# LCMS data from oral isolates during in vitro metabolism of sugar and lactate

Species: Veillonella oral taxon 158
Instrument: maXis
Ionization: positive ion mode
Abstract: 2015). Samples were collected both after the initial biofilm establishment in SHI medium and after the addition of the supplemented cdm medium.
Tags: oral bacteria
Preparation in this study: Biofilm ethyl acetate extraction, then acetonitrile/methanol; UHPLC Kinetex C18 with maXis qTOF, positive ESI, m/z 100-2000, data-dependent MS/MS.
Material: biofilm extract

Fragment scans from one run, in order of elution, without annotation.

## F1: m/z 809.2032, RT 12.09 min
116.0523: 28.7%, 172.1151: 81.2%, 173.1196: 22.0%, 184.0729: 46.5%, 382.0587: 10.6%, 432.9913: 14.9%, 433.9944: 12.2%, 434.9913: 45.3%, 435.9965: 20.3%, 436.9904: 20.6%, 439.1330: 100.0%, 440.1320: 27.9%, 441.1296: 40.0%, 473.1014: 14.3%

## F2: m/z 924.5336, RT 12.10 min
172.1144: 81.4%, 173.1186: 18.3%, 188.9682: 13.7%, 393.0550: 100.0%, 394.0543: 22.4%, 395.0500: 13.7%, 396.0547: 18.9%, 553.2600: 20.4%, 553.4565: 64.9%, 554.2525: 13.8%, 554.4589: 10.9%, 568.7706: 11.3%, 600.4861: 10.2%, 922.0204: 13.3%

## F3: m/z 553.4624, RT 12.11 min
127.0791: 10.8%, 186.0992: 14.4%, 195.0440: 11.0%, 367.0832: 11.2%, 382.1006: 13.7%, 424.2200: 11.2%, 454.4203: 13.0%, 476.3316: 13.4%, 477.8400: 11.0%, 516.0262: 11.6%, 550.3076: 19.3%, 550.3637: 11.4%, 551.3171: 12.5%, 553.4557: 100.0%

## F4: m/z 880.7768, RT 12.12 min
116.0534: 3.7%, 189.1195: 3.7%, 336.9223: 3.5%, 350.3020: 100.0%, 351.3051: 26.4%, 507.3130: 3.7%, 553.2538: 33.3%, 553.4565: 60.9%, 554.2563: 13.0%, 554.4599: 31.2%, 555.2530: 5.4%, 555.4656: 10.4%, 559.8493: 3.9%, 880.7753: 6.3%

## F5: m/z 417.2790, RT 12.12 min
143.9890: 8.9%, 149.0241: 10.0%, 215.1397: 8.8%, 281.9054: 8.9%, 293.1696: 9.4%, 339.1342: 9.6%, 350.2592: 8.9%, 350.3039: 36.5%, 363.2611: 9.7%, 399.2263: 14.0%, 402.3540: 9.1%, 414.4272: 9.9%, 415.2865: 11.2%, 417.2750: 100.0%

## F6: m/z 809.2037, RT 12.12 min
116.0533: 22.5%, 172.1155: 47.2%, 174.1124: 8.7%, 184.0730: 96.9%, 432.9926: 10.8%, 434.9936: 35.0%, 435.9939: 8.4%, 439.1313: 100.0%, 440.1344: 31.4%, 441.1300: 62.0%, 442.1318: 13.1%, 473.1024: 11.1%, 479.3297: 11.0%, 481.3246: 13.6%

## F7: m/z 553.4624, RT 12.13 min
173.0809: 11.0%, 280.8972: 10.7%, 333.1139: 11.0%, 383.1089: 12.1%, 390.9864: 12.3%, 401.0736: 11.7%, 419.2747: 12.1%, 420.9757: 10.8%, 429.3469: 11.2%, 446.3113: 12.3%, 546.4256: 11.4%, 551.5065: 18.8%, 551.6348: 15.8%, 553.4571: 100.0%

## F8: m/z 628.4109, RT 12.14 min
172.1122: 7.0%, 173.0827: 4.8%, 308.0123: 4.7%, 325.0990: 5.5%, 338.2815: 5.3%, 343.2185: 7.3%, 350.3028: 5.6%, 362.2339: 4.8%, 377.7057: 5.1%, 387.2217: 4.8%, 471.0913: 5.8%, 489.8917: 4.8%, 626.4083: 5.6%, 628.4078: 100.0%

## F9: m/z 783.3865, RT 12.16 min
116.0513: 8.6%, 156.1367: 37.1%, 172.1149: 52.0%, 184.0730: 29.7%, 354.0973: 8.2%, 383.2173: 10.2%, 384.2221: 9.7%, 423.1547: 59.3%, 424.1551: 10.7%, 425.1512: 30.6%, 425.2880: 12.3%, 439.1350: 14.8%, 473.1064: 8.6%, 783.3822: 100.0%

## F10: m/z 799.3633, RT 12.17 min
116.0526: 8.6%, 140.1429: 3.9%, 172.1149: 36.6%, 173.1172: 5.4%, 184.0713: 5.2%, 285.0245: 3.4%, 382.0584: 4.5%, 383.2147: 5.1%, 439.1318: 100.0%, 440.1353: 18.5%, 441.1317: 46.9%, 442.1327: 10.1%, 442.2516: 4.4%, 443.1261: 4.3%

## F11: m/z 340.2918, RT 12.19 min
92.9145: 19.2%, 105.0338: 17.5%, 139.1468: 18.6%, 149.1279: 17.5%, 256.2660: 13.7%, 264.2344: 19.6%, 269.1353: 18.9%, 270.9701: 18.2%, 298.8638: 30.2%, 310.3078: 17.9%, 320.2123: 14.4%, 337.2609: 39.2%, 338.2610: 22.3%, 340.2895: 100.0%

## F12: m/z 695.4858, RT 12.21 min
116.0528: 18.5%, 172.1146: 39.0%, 173.1207: 3.6%, 174.1102: 3.3%, 322.1311: 3.8%, 335.2542: 27.6%, 336.2560: 5.9%, 337.2577: 3.4%, 383.2145: 100.0%, 384.2184: 16.4%, 385.2136: 9.6%, 439.1297: 3.3%, 442.1378: 3.4%, 495.2361: 3.2%

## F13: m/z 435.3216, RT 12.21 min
116.0535: 8.9%, 164.1480: 9.6%, 167.9885: 9.0%, 172.1162: 15.6%, 179.0781: 11.4%, 200.0453: 10.7%, 315.2742: 8.6%, 319.2444: 9.2%, 388.2524: 8.6%, 397.2193: 11.0%, 410.2930: 9.2%, 416.3134: 11.3%, 433.3089: 13.3%, 435.3188: 100.0%

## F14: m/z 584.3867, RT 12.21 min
135.0002: 4.8%, 261.0800: 3.3%, 270.3164: 5.7%, 282.2776: 32.0%, 283.2727: 7.9%, 300.2889: 10.6%, 301.2899: 3.5%, 476.0147: 3.2%, 553.8617: 4.3%, 561.1593: 3.4%, 564.5336: 26.9%, 565.5327: 12.6%, 582.5527: 4.4%, 584.3815: 100.0%

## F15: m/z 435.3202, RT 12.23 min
157.0987: 15.8%, 159.1156: 15.3%, 162.1018: 13.5%, 183.0763: 14.4%, 229.1565: 13.7%, 282.1963: 13.5%, 289.0373: 17.3%, 343.2662: 15.5%, 394.3188: 13.5%, 397.2154: 16.2%, 409.3583: 14.8%, 419.2927: 16.4%, 433.3190: 14.8%, 435.3150: 100.0%

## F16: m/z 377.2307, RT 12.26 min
128.9571: 8.8%, 156.1375: 100.0%, 157.1186: 9.7%, 157.1396: 13.4%, 172.1154: 21.2%, 204.0936: 8.9%, 242.1548: 9.4%, 264.2639: 8.2%, 288.0333: 9.2%, 314.1233: 8.2%, 334.2992: 8.8%, 356.1351: 8.9%, 365.1401: 8.5%, 377.2269: 19.2%

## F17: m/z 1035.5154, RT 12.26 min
116.0492: 4.1%, 197.1174: 4.6%, 329.3182: 4.7%, 399.2099: 100.0%, 400.2106: 34.2%, 401.2098: 10.4%, 402.3191: 4.2%, 507.3246: 7.1%, 550.4338: 4.0%, 659.2777: 6.8%, 707.5673: 5.2%, 835.6537: 4.0%, 989.6533: 4.2%, 1035.5242: 6.1%

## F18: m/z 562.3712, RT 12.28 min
146.0959: 7.8%, 196.1128: 20.2%, 241.1370: 7.7%, 256.2637: 22.2%, 257.2686: 10.5%, 273.2584: 11.0%, 281.1483: 20.9%, 323.1947: 12.0%, 463.9733: 7.7%, 559.4282: 36.0%, 560.2838: 10.8%, 560.4242: 13.6%, 560.5081: 9.0%, 562.3685: 100.0%

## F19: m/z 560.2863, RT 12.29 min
102.0922: 20.0%, 209.1225: 14.4%, 219.0810: 13.6%, 226.9537: 13.0%, 256.2635: 89.2%, 257.2664: 27.7%, 259.2728: 14.8%, 260.0754: 21.2%, 323.2016: 17.0%, 324.2049: 20.0%, 395.3076: 13.8%, 541.4271: 20.8%, 558.4369: 100.0%, 558.5372: 14.0%

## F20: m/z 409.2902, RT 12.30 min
143.0902: 15.2%, 150.0860: 14.1%, 164.0970: 13.5%, 184.0714: 69.0%, 250.1719: 14.5%, 262.2518: 21.9%, 268.2741: 21.5%, 311.3043: 19.6%, 319.2613: 17.1%, 350.3059: 17.1%, 356.1126: 18.5%, 407.3219: 100.0%, 407.7895: 13.9%, 409.2868: 86.5%

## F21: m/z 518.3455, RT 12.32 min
160.9687: 4.3%, 250.0031: 4.3%, 283.2672: 6.7%, 298.1865: 6.2%, 359.2214: 4.6%, 395.7230: 4.9%, 475.3181: 8.9%, 477.3368: 14.5%, 479.3469: 10.2%, 502.4146: 4.7%, 515.3856: 11.6%, 516.3912: 6.1%, 516.4620: 4.6%, 518.3408: 100.0%

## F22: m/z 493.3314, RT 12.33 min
155.0971: 10.8%, 172.1240: 17.3%, 173.1176: 12.5%, 260.1515: 11.8%, 284.2662: 11.8%, 350.2928: 11.2%, 423.3557: 12.7%, 440.1566: 11.6%, 449.2641: 16.1%, 475.3103: 16.3%, 490.4397: 14.8%, 491.3174: 46.7%, 491.4303: 16.3%, 493.3268: 100.0%

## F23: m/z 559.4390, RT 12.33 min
102.0912: 9.1%, 159.1131: 12.5%, 196.1089: 14.2%, 198.1078: 13.2%, 256.2630: 100.0%, 257.2713: 22.4%, 325.2032: 10.5%, 341.1969: 13.0%, 395.3035: 9.3%, 496.3209: 8.8%, 524.8524: 10.0%, 556.4610: 10.4%, 557.4625: 10.2%, 559.4346: 62.4%

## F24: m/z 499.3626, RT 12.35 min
158.9610: 12.0%, 282.0493: 9.1%, 340.2273: 9.9%, 359.7309: 9.7%, 459.3136: 11.6%, 461.2866: 14.2%, 481.2439: 8.7%, 496.3342: 100.0%, 496.4815: 11.9%, 496.8302: 65.4%, 497.3532: 45.3%, 497.4772: 11.0%, 497.8304: 12.6%, 499.3576: 99.4%

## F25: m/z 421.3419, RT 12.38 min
108.0887: 6.0%, 161.0899: 6.3%, 167.9954: 6.2%, 184.0795: 6.0%, 266.9166: 6.6%, 282.2790: 17.0%, 295.1893: 5.7%, 331.2073: 8.1%, 351.2209: 5.6%, 403.3368: 6.1%, 405.3416: 5.8%, 419.2887: 29.9%, 419.3384: 6.2%, 421.3391: 100.0%

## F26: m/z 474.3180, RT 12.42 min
116.0519: 29.4%, 149.0613: 16.8%, 172.1147: 58.9%, 173.1165: 19.7%, 222.2115: 12.1%, 250.1761: 14.9%, 307.2444: 11.5%, 351.2059: 14.1%, 454.3553: 18.3%, 455.3544: 15.3%, 471.1002: 30.9%, 471.2831: 12.2%, 472.1092: 32.9%, 474.3112: 100.0%

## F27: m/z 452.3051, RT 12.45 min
146.1080: 12.1%, 153.1207: 9.8%, 163.1145: 10.9%, 183.1168: 13.8%, 250.0724: 10.5%, 256.1483: 10.0%, 365.2783: 9.8%, 377.2498: 11.9%, 386.2122: 10.1%, 395.2562: 10.0%, 411.2654: 9.8%, 450.2927: 10.5%, 450.4069: 16.4%, 452.3012: 100.0%

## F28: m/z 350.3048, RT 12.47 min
133.1079: 11.1%, 157.0715: 6.5%, 167.9964: 7.7%, 169.9925: 6.2%, 174.1105: 10.1%, 184.0709: 25.4%, 286.9977: 9.6%, 304.8078: 6.4%, 309.2201: 12.6%, 310.7520: 16.6%, 319.7499: 9.2%, 327.2309: 8.4%, 348.2328: 6.8%, 350.3027: 100.0%

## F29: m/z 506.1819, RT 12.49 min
167.9899: 6.6%, 172.1215: 5.3%, 173.0759: 4.1%, 185.0962: 4.1%, 311.0202: 4.1%, 340.3634: 4.7%, 367.2628: 4.3%, 435.2645: 4.4%, 463.3446: 8.1%, 465.1445: 4.9%, 468.3214: 4.7%, 503.4362: 7.2%, 504.3082: 7.8%, 506.1794: 100.0%

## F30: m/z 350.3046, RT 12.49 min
135.0019: 5.1%, 184.0751: 10.6%, 207.0785: 5.3%, 216.9302: 6.2%, 219.2019: 6.1%, 239.2310: 6.4%, 264.2664: 16.7%, 310.7430: 10.4%, 311.2346: 10.9%, 327.2307: 5.5%, 348.1397: 5.2%, 348.2994: 5.1%, 348.3292: 5.2%, 350.3026: 100.0%
